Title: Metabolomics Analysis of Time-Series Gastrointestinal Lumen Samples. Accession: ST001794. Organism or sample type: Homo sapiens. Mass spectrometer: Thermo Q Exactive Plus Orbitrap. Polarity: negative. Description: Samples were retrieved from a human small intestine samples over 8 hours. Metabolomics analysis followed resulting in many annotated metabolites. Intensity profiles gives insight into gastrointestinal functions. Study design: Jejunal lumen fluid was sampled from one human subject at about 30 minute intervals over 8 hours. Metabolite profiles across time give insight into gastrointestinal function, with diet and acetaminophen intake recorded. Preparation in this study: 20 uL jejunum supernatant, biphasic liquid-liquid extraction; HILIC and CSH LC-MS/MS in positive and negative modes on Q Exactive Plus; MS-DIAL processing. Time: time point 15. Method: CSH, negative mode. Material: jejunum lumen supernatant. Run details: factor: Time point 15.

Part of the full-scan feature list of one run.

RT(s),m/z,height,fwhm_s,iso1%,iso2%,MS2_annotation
95,212.1281,1.3e6,4,-,-,
96,327.2315,2.3e7,4,24,3,C22H31O2-
97,411.2735,2.3e6,4,31,2,
98,141.0152,4.0e6,4,-,-,
99,141.0152,4.2e6,12,-,-,
99,208.9333,1.3e6,27,-,-,
100,313.2160,5.6e6,3,24,3,
101,253.2161,8.4e7,4,17,1,
101,335.2190,2.3e6,4,17,-,
101,349.2037,1.4e6,4,21,65,
103,411.2736,4.0e6,3,25,5,
103,387.2292,1.4e6,3,19,33,
105,301.2160,1.3e6,3,19,-,
106,154.9457,2.7e6,10,-,-,
106,212.0828,1.6e6,9,-,-,
106,568.3598,6.1e6,3,30,7,
106,212.1306,1.4e6,7,11,-,
106,367.2424,1.3e6,30,21,-,
106,241.2160,1.1e6,5,26,-,
108,399.2191,1.0e6,3,28,69,
108,303.2316,6.7e7,3,22,3,C20H31O2-
108,212.0146,1.3e6,3,11,-,
109,385.2344,1.6e6,4,29,-,
109,212.0180,1.2e6,3,12,-,
110,154.9457,2.4e6,4,-,-,
111,387.2737,1.6e6,4,28,-,
113,141.0152,4.0e6,2,-,-,
113,241.2160,3.8e6,3,16,-,
115,379.2100,2.4e6,5,35,-,
116,279.2316,1.4e9,3,20,2,
116,559.4708,4.4e7,3,40,9,
116,361.2345,1.9e7,4,21,3,
116,581.4528,1.5e7,3,40,6,C36H62NaO4-
116,375.2191,1.1e7,4,27,-,
116,301.2159,3.1e6,4,25,-,
116,347.2186,2.7e6,4,19,-,
116,611.5051,1.8e6,4,57,-,
116,277.9509,1.3e6,3,-,-,
116,663.4557,1.3e6,3,33,-,
116,280.5215,1.2e6,2,-,-,
116,437.2200,1.1e6,2,-,-,
116,212.0145,1.1e6,4,-,-,
116,315.2080,1.1e6,2,-,-,
117,377.2148,9.3e6,4,19,-,
117,607.4919,1.2e6,1,-,-,
117,392.2902,1.2e6,25,-,-,
117,453.1964,1.1e6,6,-,-,
118,387.2735,2.8e6,3,26,-,
120,329.2473,3.2e6,4,24,4,C22H33O2-
120,154.9457,2.4e6,3,-,-,
121,141.0152,4.0e6,8,-,-,
121,208.9333,1.3e6,7,-,-,
121,212.1276,1.1e6,4,-,-,
123,154.9457,2.4e6,5,-,-,
124,212.0829,1.8e6,18,-,-,
125,413.2891,3.9e7,3,26,4,
125,399.2734,5.1e6,3,25,5,
126,267.2319,2.6e7,3,18,2,
126,389.2449,1.4e7,3,22,30,
126,349.2345,1.0e6,3,18,-,
127,437.2892,1.0e6,3,29,-,
129,172.9564,3.9e6,22,-,-,C7H3Cl2O-
129,232.9234,1.3e6,14,-,-,
130,154.9457,2.8e6,11,-,-,
131,212.0153,1.3e6,6,-,-,
131,582.3756,7.2e6,3,31,7,LPC 18:0; C26H54NO7P [M+CH3COO]-
131,367.2425,1.8e6,8,23,38,
132,399.2734,9.7e6,3,23,6,
132,212.0856,1.5e6,54,-,-,
133,413.2891,8.0e7,3,25,4,
133,389.2449,1.7e7,3,22,30,
133,391.2870,4.6e6,63,-,-,
133,212.1304,1.4e6,11,-,-,
133,305.2473,3.1e7,3,22,3,
133,480.3076,2.5e6,4,29,-,
134,212.0199,1.1e6,5,14,-,
136,208.9334,1.2e6,5,-,-,
137,154.9457,2.5e6,3,-,-,
138,212.1328,1.1e6,2,-,-,
139,212.0166,1.3e6,3,-,-,
140,258.2504,3.1e7,3,21,-,
140,514.4906,1.6e6,2,27,-,
140,212.1296,1.5e6,4,-,-,
141,255.2317,1.6e9,3,18,1,
141,511.4710,4.7e7,2,32,7,C32H63O4-
141,337.2346,2.2e7,4,23,2,
141,351.2194,1.4e7,4,17,63,
141,533.4530,1.3e7,2,31,5,C32H62NaO4-
141,323.2188,2.5e6,4,-,-,
141,301.2372,2.4e6,3,-,-,C17H33O4-
141,587.5057,2.3e6,4,50,-,
141,615.4561,1.7e6,3,23,-,
141,419.2376,1.3e6,5,-,-,
141,256.3568,1.1e6,2,-,-,
141,440.2818,1.0e6,2,-,-,
141,406.3203,1.4e6,3,-,-,
142,355.2107,2.3e6,5,-,-,
142,305.2472,1.8e6,3,-,-,
143,401.2891,1.0e6,3,31,-,
145,172.9564,3.9e6,9,-,-,C7H3Cl2O-
145,232.9234,1.2e6,8,-,-,
145,212.0642,1.9e6,3,-,-,
146,154.9457,2.5e6,9,-,-,
146,208.9334,1.1e6,9,-,-,
149,141.0153,4.8e6,31,6,-,
149,212.1318,1.4e6,11,9,-,
151,365.2448,1.3e6,3,22,-,
151,389.2894,4.1e6,3,25,-,
152,379.2305,8.4e6,8,-,-,
152,611.5235,2.0e6,2,51,-,
152,381.2261,1.8e6,3,-,-,
152,667.4876,1.0e6,7,-,-,
152,282.1667,3.4e6,3,-,-,
152,349.2346,2.9e6,3,-,-,
153,377.2349,2.1e7,6,19,-,
153,317.2235,5.4e6,4,20,-,
153,585.4844,1.9e7,5,-,-,
153,279.9533,4.5e6,4,-,-,
153,282.5498,4.4e6,4,-,-,
153,587.4907,2.2e6,4,-,-,
153,347.2557,2.2e6,4,-,-,
153,425.2331,1.2e6,3,-,-,
154,563.5023,2.4e8,3,40,8,C36H67O4-
154,613.5209,5.3e6,4,58,-,
154,140.8755,2.6e6,3,-,-,
154,319.2212,2.5e6,4,-,-,
154,564.4791,1.2e6,2,-,-,
154,281.2473,4.4e9,4,20,2,
154,327.2527,3.3e6,5,-,-,C19H35O4-
155,586.4877,8.7e6,5,-,-,
155,466.2972,1.1e6,7,-,-,
156,363.2503,2.2e7,6,21,-,
156,141.0152,3.6e6,2,-,-,
156,380.2335,1.7e6,8,-,-,
158,455.2121,1.2e6,4,22,-,
159,212.1308,1.4e6,8,-,-,
159,691.3961,1.1e6,2,38,27,
159,655.4194,1.0e6,3,39,-,
159,389.2894,5.5e6,4,21,-,
159,212.0191,1.2e6,5,-,-,
160,154.9457,2.1e6,3,-,-,
161,269.2476,1.3e6,8,-,-,
162,637.5391,3.9e6,3,43,11,C39H73O6-
162,212.0156,1.4e6,6,-,-,
162,398.2893,1.5e6,3,25,-,
163,415.3048,2.9e8,3,26,4,
163,401.2892,4.2e7,3,24,4,
163,141.0153,5.5e6,10,-,-,
163,391.2606,3.9e7,4,23,31,
164,303.2317,2.4e6,4,18,-,
164,377.2715,1.2e6,5,-,-,
166,465.3024,2.6e7,3,29,3,
167,232.9233,1.1e6,5,-,-,
167,212.1288,1.4e6,10,-,-,
168,307.2630,3.6e6,3,25,4,
169,591.3883,2.6e6,3,34,7,
170,415.3047,5.5e8,3,26,4,
170,391.2606,5.4e7,3,22,31,
170,401.2892,4.8e7,3,25,3,
170,141.0153,5.9e6,10,-,-,
170,719.5627,1.2e6,3,54,-,
170,637.5391,1.1e6,3,40,-,
170,625.5390,6.6e6,3,45,11,
170,398.2894,2.6e6,3,29,-,
170,269.2475,4.0e7,3,16,2,
170,351.2500,1.6e6,3,21,-,
173,212.1311,1.3e6,6,-,-,
174,154.9457,2.4e6,4,-,-,
174,212.0829,1.6e6,9,-,-,
174,242.1750,1.0e6,3,15,-,C13H24NO3-
174,232.9234,1.3e6,10,-,-,
175,212.0190,1.3e6,9,-,-,
176,172.9564,3.3e6,11,-,-,
177,403.3049,1.2e7,3,24,3,
177,379.2606,4.3e6,3,24,30,
177,212.0643,2.2e6,25,-,-,
177,212.1307,1.4e6,13,10,3,
177,389.2895,1.3e6,3,27,-,
179,154.9458,2.3e6,3,-,-,
179,212.0146,1.0e6,8,10,-,
180,208.9334,1.2e6,10,-,-,
181,295.2630,1.2e7,3,21,2,
182,242.1749,1.2e6,3,17,-,C13H24NO3-
183,386.2897,1.1e6,2,22,-,
183,403.3047,2.8e8,2,24,4,
183,389.2894,3.0e7,2,24,-,
183,379.2605,2.4e7,3,23,30,
183,141.0153,6.3e6,10,5,-,
183,269.2475,4.4e6,2,21,-,
184,377.2714,2.0e6,4,-,-,
185,331.2661,1.2e6,25,23,-,
186,154.9458,2.2e6,5,-,-,
187,461.2476,2.0e6,3,60,-,
187,923.5034,1.2e6,2,59,17,*OCC(O)COP(=O)(O)OCC(O)COP(=O)(O)OCC(O)CO* with * = 2 chains; 36:4 in total; C45H82O15P2 [M-H]-
187,208.9334,1.1e6,5,-,-,
189,441.2484,1.3e6,3,31,-,
189,417.2039,1.2e6,2,23,37,
190,391.2871,1.1e7,31,25,3,
190,141.0153,6.8e6,4,-,-,
190,463.3265,1.8e6,6,35,-,
190,501.3224,1.1e6,4,-,-,
191,457.3154,3.8e7,2,28,6,
191,443.2998,1.1e6,2,30,-,
191,433.2708,7.9e6,3,26,33,
191,367.2426,5.2e6,4,22,34,
191,681.5657,3.2e6,2,45,-,
191,447.2688,1.2e6,4,-,-,
192,615.5369,6.1e6,3,42,10,
192,468.3132,1.9e6,3,35,-,
192,283.2630,1.1e9,3,20,2,
192,567.5338,2.4e7,3,40,10,C36H71O4-
192,365.2658,2.2e7,3,21,3,
192,379.2506,1.6e7,3,21,41,
192,589.5157,9.0e6,3,41,8,C36H70NaO4-
192,329.2687,2.2e6,3,13,-,C19H37O4-
192,212.1318,1.4e6,6,-,-,
192,671.5193,1.3e6,3,55,-,
192,284.1818,1.1e6,3,-,-,
192,214.0791,1.1e6,477,-,-,
192,383.2419,1.0e6,3,-,-,
193,351.2503,3.0e6,3,25,-,
193,212.1285,1.5e6,6,-,-,
193,281.9552,1.4e6,3,-,-,
193,284.5802,1.4e6,2,-,-,
193,319.2396,1.3e6,2,-,-,
193,421.2975,1.2e6,3,-,-,
193,457.2277,1.3e6,4,-,-,
193,212.0201,1.3e6,5,-,-,
194,212.0172,1.5e6,44,-,-,
194,417.3208,4.0e6,3,25,-,
194,393.2758,1.9e6,2,-,-,
196,154.9458,1.9e6,6,-,-,
197,309.2787,1.3e8,3,22,2,
197,405.2663,4.8e6,3,22,62,
197,641.5514,1.7e6,2,45,13,
197,483.2433,1.2e6,3,28,22,
198,212.1330,1.3e6,3,-,-,
198,212.0202,1.1e6,3,-,-,
199,417.3207,6.3e6,3,28,3,
199,393.2762,1.5e6,3,25,42,
200,760.5172,1.2e6,2,51,-,
201,172.9564,2.7e6,112,-,-,C7H3Cl2O-
203,710.5348,1.6e6,2,48,10,
204,208.9335,1.0e6,64,-,-,
205,232.9235,1.2e6,111,-,-,
206,141.0153,5.6e6,2,-,-,
209,212.0147,1.1e6,2,-,-,
209,297.2787,4.4e6,2,21,3,
210,141.0153,6.4e6,4,-,-,
210,762.5330,3.9e6,2,45,14,
212,141.0153,5.8e6,2,-,-,
213,212.1306,1.4e6,4,10,4,
214,141.0153,6.0e6,7,5,-,
214,712.5503,2.5e6,3,50,12,
214,212.1276,1.1e6,3,-,-,
215,762.5329,4.9e6,3,47,15,
218,738.5062,1.2e7,3,43,11,C41H73NO8P-
220,712.5504,4.8e6,3,49,14,
220,812.5182,1.0e6,3,46,14,
225,212.1330,1.2e6,4,-,-,
226,212.1304,1.5e6,23,-,-,
226,212.0200,1.0e6,3,-,-,
226,311.2943,1.6e8,3,21,2,
226,407.2819,6.8e6,3,25,65,
226,393.2973,4.9e6,3,24,4,
226,623.5966,1.5e6,2,46,-,
226,643.5683,1.2e6,3,50,-,
226,645.5785,1.1e6,2,41,-,
226,379.2814,1.1e6,3,27,-,
227,485.2591,1.7e6,3,31,31,
229,141.0153,6.4e6,11,-,-,
229,794.5074,7.2e6,3,44,15,C40H77NO12S [M-H]-
230,337.3100,2.4e6,3,24,-,
230,597.3910,2.0e6,3,43,35,
231,621.4353,1.1e6,3,41,6,
232,714.5062,1.0e7,3,44,11,
232,154.9458,1.8e6,27,-,-,
234,778.5127,4.2e6,3,44,17,
235,740.5220,5.0e6,3,43,11,C41H76NO8P [M-H]-
238,796.5235,1.1e6,2,48,19,
241,212.1275,1.3e6,3,-,-,
242,746.5381,3.1e6,3,51,19,
242,745.5009,1.2e6,4,39,11,PG 34:2; C40H75O10P [M-H]-
244,611.4066,1.1e7,3,35,32,
244,635.4511,6.5e6,3,43,9,
244,212.0183,1.4e6,6,11,-,
244,621.4355,1.3e6,3,42,-,
245,325.3100,6.7e6,3,24,3,
248,141.0153,6.8e6,8,-,-,
250,716.5220,2.6e6,3,49,11,
255,375.3254,2.3e6,3,27,4,
256,212.1286,1.4e6,10,-,-,
258,515.3935,3.2e6,3,32,7,
259,141.0153,6.8e6,9,-,-,
259,212.0199,1.0e6,5,15,-,
263,141.0153,7.0e6,3,-,-,
264,154.9458,1.6e6,25,-,-,
265,339.3254,5.2e7,3,24,3,
265,212.0172,1.5e6,26,-,-,
266,421.3286,2.3e6,3,24,-,
266,435.3132,2.2e6,3,26,62,
266,141.0153,6.8e6,3,-,-,
266,417.3360,3.7e6,3,30,5,
273,212.1314,1.4e6,10,-,-,
273,212.0143,1.0e6,3,-,-,
274,141.0153,6.9e6,9,-,-,
278,212.0141,1.0e6,7,-,-,
280,141.0153,6.9e6,1,-,-,
282,141.0153,6.6e6,2,-,-,
284,212.1334,1.0e6,3,-,-,
286,212.0144,1.0e6,7,-,-,
287,353.3414,9.2e6,3,25,4,
287,141.0153,7.1e6,4,-,-,
287,212.1299,1.5e6,15,-,-,
291,439.3333,1.5e6,2,29,31,
292,403.3567,9.3e6,3,31,5,
292,449.3622,1.5e6,3,34,-,C28H49O4-
293,505.3735,8.6e6,6,-,-,
293,463.3267,2.3e6,6,34,-,
293,491.3579,2.2e6,6,-,-,
293,358.1500,1.1e6,6,18,-,
294,141.0153,8.5e6,5,6,-,
294,377.2715,1.7e6,7,28,5,
294,293.1748,9.8e5,6,27,-,
294,506.3758,3.0e6,6,-,-,
296,212.1276,1.2e6,11,-,-,
296,212.0174,1.4e6,12,10,-,
303,141.0153,7.7e6,11,-,-,
304,212.0830,2.9e6,2,-,-,
304,212.0857,2.0e6,166,-,-,
305,831.5353,1.4e6,5,50,11,
305,212.1273,1.3e6,5,-,-,
306,749.5318,5.7e7,4,45,12,
306,463.3266,1.6e6,7,32,-,
308,367.3566,5.1e7,3,26,3,
308,775.5952,9.1e6,4,47,11,C40H81N2O6P [M+CH3COO]-
308,463.3448,2.6e6,3,29,72,
308,491.3578,2.4e6,8,-,-,
308,506.3757,2.3e6,8,-,-,
308,212.0145,1.4e6,3,-,-,
308,449.3597,1.1e6,3,30,-,
308,293.1748,1.1e6,7,24,-,
309,212.1306,1.6e6,17,10,-,
309,154.9458,1.7e6,53,-,-,
311,232.9235,1.1e6,51,-,-,
314,141.0153,7.3e6,6,-,-,
314,212.0175,1.4e6,5,-,-,
314,212.1334,1.0e6,3,-,-,
316,481.3290,1.1e6,15,36,43,
318,878.6015,3.9e6,4,59,20,
318,904.6171,1.3e6,4,55,-,
319,141.0153,7.2e6,2,-,-,
320,212.0149,1.3e6,1,-,-,
323,212.0151,1.3e6,3,10,-,
324,212.1332,1.1e6,2,-,-,
324,126.9997,1.1e6,17,-,-,
326,505.3736,1.1e7,5,34,8,
326,491.3579,3.4e6,5,37,7,
326,463.3267,2.3e6,5,28,8,
326,377.2716,2.2e6,10,-,-,
326,141.0153,9.4e6,6,-,-,
331,141.0153,8.2e6,7,-,-,
331,473.3983,7.5e7,4,34,6,C31H53O3-
331,509.3750,1.1e7,4,37,31,
331,519.4038,7.5e6,4,36,7,C32H55O5-
331,381.3725,5.4e6,4,35,4,
331,947.8052,1.1e6,4,63,24,
331,533.4199,1.1e6,4,41,-,
332,512.3750,1.0e6,4,-,-,
333,212.0175,1.5e6,27,11,-,
334,818.5903,1.3e6,5,58,17,
335,892.6173,2.9e6,4,55,19,C47H91NO12S [M-H]-
336,212.0138,1.0e6,2,-,-,
338,141.0154,8.3e6,5,-,-,
341,572.4799,4.7e6,4,41,32,
341,596.5245,1.8e6,4,38,13,Cer 34:1;O2; C34H67NO3 [M+CH3COO]-
341,924.6433,1.5e6,4,53,16,
344,212.1279,1.3e6,9,-,-,
345,212.1337,1.1e6,9,-,-,
349,599.3165,1.4e6,5,-,-,
350,563.3397,2.0e6,5,49,14,
350,141.0153,7.7e6,4,-,-,
351,212.1303,1.5e6,18,-,-,
352,906.6328,5.3e6,4,50,19,C48H93NO12S [M-H]-
353,212.1336,1.0e6,3,-,-,
353,141.0153,7.6e6,3,-,-,
354,395.3880,5.3e6,4,28,5,
355,212.0145,1.2e6,3,-,-,
358,212.0190,1.4e6,4,-,-,
360,126.9996,1.0e6,2,-,-,
361,610.5398,3.5e7,3,41,8,Cer 35:1;O2; C35H69NO3 [M+CH3COO]-
361,586.4956,2.1e7,4,39,32,
361,596.5244,1.2e7,4,41,9,Cer 35:1;O2; C35H69NO3 [M+HCOO]-
361,141.0153,9.2e6,10,-,-,
361,613.5145,3.7e6,5,39,8,
361,505.3736,3.4e6,6,35,8,
361,550.5185,3.1e6,4,40,7,
361,463.3267,1.7e6,6,-,-,
361,491.3579,1.1e6,6,36,-,
361,212.0153,1.4e6,2,-,-,
